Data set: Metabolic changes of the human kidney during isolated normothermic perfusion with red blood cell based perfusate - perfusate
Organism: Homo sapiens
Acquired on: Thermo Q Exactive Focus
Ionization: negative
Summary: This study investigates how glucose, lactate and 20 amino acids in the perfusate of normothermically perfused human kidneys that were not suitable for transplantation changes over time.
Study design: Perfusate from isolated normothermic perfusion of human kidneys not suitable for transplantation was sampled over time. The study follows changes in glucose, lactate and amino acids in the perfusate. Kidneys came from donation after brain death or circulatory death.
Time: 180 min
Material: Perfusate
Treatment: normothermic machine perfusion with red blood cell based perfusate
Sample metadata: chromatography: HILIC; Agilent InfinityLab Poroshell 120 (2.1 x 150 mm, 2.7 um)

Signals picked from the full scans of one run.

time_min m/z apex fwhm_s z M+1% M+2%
2.02 333.220 2.9e4 2 - - -
2.03 382.011 2.3e5 6 - - -
2.03 116.004 2.1e5 117 - - -
2.03 185.155 1.4e5 4 - - -
2.03 214.022 1.3e5 27 - - -
2.03 108.902 1.0e5 14 - - -
2.03 138.875 9.6e4 10 - - -
2.03 97.965 9.0e4 14 - - -
2.03 210.842 8.0e4 16 - - -
2.03 165.894 7.9e4 4 - - -
2.03 154.881 7.6e4 10 - - -
2.03 439.969 6.2e4 7 - - -
2.03 208.845 6.1e4 13 - - -
2.03 233.918 6.1e4 12 - - -
2.03 110.899 5.9e4 15 - - -
2.03 203.129 5.7e4 4 - - -
2.03 140.872 5.3e4 9 - - -
2.03 384.007 4.4e4 8 - - -
2.03 397.332 4.1e4 3 - - -
2.03 226.966 4.1e4 11 - - -
2.03 157.976 3.9e4 11 - - -
2.03 258.991 3.6e4 15 - - -
2.03 193.854 3.1e4 16 - - -
2.03 179.903 3.1e4 3 - - -
2.04 118.001 1.5e5 107 - - -
2.04 163.896 1.0e5 4 - - -
2.04 172.142 9.0e4 4 - - -
2.04 138.890 7.5e4 9 - - -
2.04 135.093 6.1e4 67 - - -
2.04 271.228 6.0e4 5 - - -
2.04 116.010 5.8e4 14 - - -
2.04 228.963 5.1e4 11 - - -
2.04 201.983 3.7e4 17 - - -
2.04 298.247 3.2e4 3 - - -
2.04 269.212 6.3e4 4 - - -
2.04 183.139 6.0e4 4 - - -
2.04 299.259 5.4e4 3 - - -
2.04 178.844 4.8e4 4 - - -
2.04 180.842 4.8e4 4 - - -
2.04 201.150 3.6e4 3 - - -
2.05 248.973 1.6e5 47 - - -
2.05 217.144 5.4e4 3 - - -
2.05 235.120 4.9e4 17 - - -
2.05 331.149 3.7e4 4 - - -
2.05 209.130 3.2e4 24 - - -
2.05 134.853 3.1e4 10 - - -
2.05 163.040 9.3e4 4 - - -
2.05 169.123 7.9e4 4 - - -
2.05 155.108 6.5e4 8 - - -
2.05 155.866 5.0e4 9 - - -
2.05 153.092 4.3e4 4 - - -
2.06 149.108 2.5e5 64 1 11 -
2.06 329.152 1.0e5 4 - - -
2.06 169.834 9.1e4 23 - - -
2.06 167.837 7.4e4 10 - - -
2.06 153.868 6.8e4 14 - - -
2.06 178.815 4.0e4 6 - - -
2.06 449.364 3.3e4 7 - - -
2.06 208.790 3.3e4 6 - - -
2.06 134.937 3.1e4 21 - - -
2.06 577.484 2.9e4 7 - - -
2.06 495.406 2.9e4 6 - - -
2.07 193.108 1.1e5 4 - - -
2.07 137.072 4.0e4 16 - - -
2.08 136.878 9.1e4 9 - - -
2.09 447.348 3.2e4 6 - - -
2.09 125.900 3.2e4 6 - - -
2.09 595.494 1.3e5 8 1 38 -
2.09 171.832 5.3e4 23 - - -
2.09 182.825 2.9e4 6 - - -
2.11 127.001 5.7e4 13 - - -
2.11 236.799 4.4e4 13 - - -
2.11 594.482 3.5e4 7 - - -
2.11 445.332 3.4e4 9 - - -
2.11 228.804 3.2e4 10 - - -
2.11 575.468 3.1e4 7 - - -
2.11 192.911 9.6e4 24 - - -
2.11 127.076 3.6e4 20 - - -
2.12 125.900 3.7e4 7 - - -
2.12 539.432 4.0e4 6 - - -
2.12 231.803 3.5e4 13 - - -
2.12 232.802 2.9e4 11 - - -
2.13 593.479 8.2e4 8 - - -
2.13 234.803 3.6e4 14 - - -
2.13 165.092 3.2e4 11 - - -
2.14 230.801 4.4e4 14 - - -
2.14 101.061 2.6e5 13 1 6 -
2.14 173.118 3.1e4 39 - - -
2.15 196.903 7.4e4 20 - - -
2.15 130.095 5.1e4 8 - - -
2.16 185.118 5.6e4 17 - - -
2.16 139.076 9.4e4 11 - - -
2.17 180.856 4.4e4 78 - - -
2.18 177.860 1.4e5 100 - - -
2.20 184.858 3.0e4 55 - - -
2.21 180.860 2.3e5 98 - - -
2.21 182.857 6.8e4 100 - - -
2.22 136.863 1.7e5 74 - - -
2.22 178.859 1.4e5 98 - - -
2.22 179.860 8.6e4 99 - - -
2.23 176.859 1.0e5 99 - - -
2.23 279.961 3.6e4 16 - - -
2.23 516.156 3.1e4 13 - - -
2.24 174.861 1.5e5 98 - - -
2.24 182.862 9.6e4 98 - - -
2.24 302.066 2.9e4 55 - - -
2.24 113.097 1.8e5 18 - - -
2.24 162.934 4.4e4 26 - - -
2.24 179.857 3.9e4 51 - - -
2.24 204.942 3.8e4 23 - - -
2.24 183.934 3.3e4 24 - - -
2.25 74.033 3.1e4 129 - - -
2.25 248.080 3.0e4 9 - - -
2.25 136.034 1.6e5 9 - - -
2.29 453.177 1.2e5 16 1 26 -
2.30 116.080 4.8e4 21 - - -
2.31 229.020 4.8e4 13 - - -
2.32 299.045 1.6e5 27 - - -
2.32 204.976 6.6e4 12 - - -
2.32 255.056 3.7e4 23 - - -
2.56 242.176 3.9e4 45 - - -
2.57 187.003 2.5e5 19 - - -
2.57 189.000 8.2e4 20 - - -
2.61 202.051 7.2e4 15 - - -
2.63 127.040 5.3e4 53 - - -
2.71 151.040 3.7e4 25 - - -
2.84 151.061 9.4e4 31 - - -
2.84 88.012 6.6e4 36 - - -
2.85 267.074 4.8e4 22 - - -
2.87 157.062 3.1e4 26 - - -
2.90 165.056 4.3e4 44 - - -
2.93 124.991 2.7e5 39 - - -
2.95 281.036 5.6e4 22 - - -
2.95 230.991 3.8e4 22 - - -
2.95 222.080 5.8e4 70 1 19 -
2.96 279.039 1.5e5 25 - - -
2.98 141.011 3.2e4 4 - - -
3.05 174.059 5.3e4 67 - - -
3.08 171.004 6.7e4 59 - - -
3.12 152.023 9.2e4 26 - - -
3.16 136.028 8.4e4 29 - - -
3.19 189.000 6.4e4 27 - - -
3.19 174.008 3.2e4 25 - - -
3.20 92.025 9.1e4 27 - - -
3.22 333.915 3.2e4 41 - - -
3.22 279.011 6.6e4 25 - - -
3.26 94.990 1.3e5 46 - - -
3.26 281.054 9.5e4 29 - - -
3.26 313.908 3.9e4 37 - - -
3.27 169.007 7.7e4 71 - - -
3.27 224.007 7.5e4 59 - - -
3.29 153.030 3.1e4 27 - - -
3.29 838.002 7.0e4 24 - - -
3.29 945.002 2.9e4 22 - - -
3.31 156.945 4.0e4 79 - - -
3.31 944.005 3.1e4 13 - - -
3.31 196.973 2.9e4 24 - - -
3.32 517.989 4.2e4 29 - - -
3.32 695.331 4.7e4 9 - - -
3.33 498.325 5.6e4 15 - - -
3.33 693.334 3.3e4 12 - - -
3.33 435.489 2.9e4 25 - - -
3.34 96.922 1.5e5 126 - - -
3.34 91.967 1.5e5 43 - - -
3.34 176.952 5.4e4 26 - - -
3.34 199.954 4.8e4 45 - - -
3.34 180.947 3.4e4 31 - - -
3.34 178.950 6.7e4 34 - - -
3.34 838.667 3.7e4 25 - - -
3.35 299.985 5.9e4 28 - - -
3.35 291.210 4.9e4 74 - - -
3.35 694.665 4.0e4 19 - - -
3.35 513.995 3.0e4 21 - - -
3.36 329.922 1.0e5 47 - - -
3.36 839.332 4.1e4 9 - - -
3.36 236.097 3.5e4 55 - - -
3.36 277.014 6.1e4 24 - - -
3.36 500.322 4.1e4 14 - - -
3.37 248.979 1.5e5 28 - - -
3.37 836.005 5.3e4 12 - - -
3.37 463.988 4.9e4 17 - - -
3.37 515.992 4.6e4 28 - - -
3.37 497.659 4.6e4 19 - - -
3.37 324.945 3.6e4 59 - - -
3.38 199.970 2.2e5 30 - - -
3.38 303.979 1.1e5 29 - - -
3.38 276.932 1.0e5 40 - - -
3.38 202.929 5.2e4 100 - - -
3.38 305.977 4.6e4 27 - - -
3.38 278.938 4.4e4 36 - - -
3.38 836.670 4.2e4 11 - - -
3.38 411.983 3.8e4 17 - - -
3.38 427.654 2.9e4 15 - - -
3.38 312.908 1.2e5 45 - - -
3.38 499.656 5.2e4 17 - - -
3.38 283.052 3.8e4 20 - - -
3.39 250.976 1.0e5 28 - - -
3.39 252.973 4.0e4 20 - - -
3.39 383.484 3.0e4 22 - - -
3.39 462.989 1.7e5 26 - - -
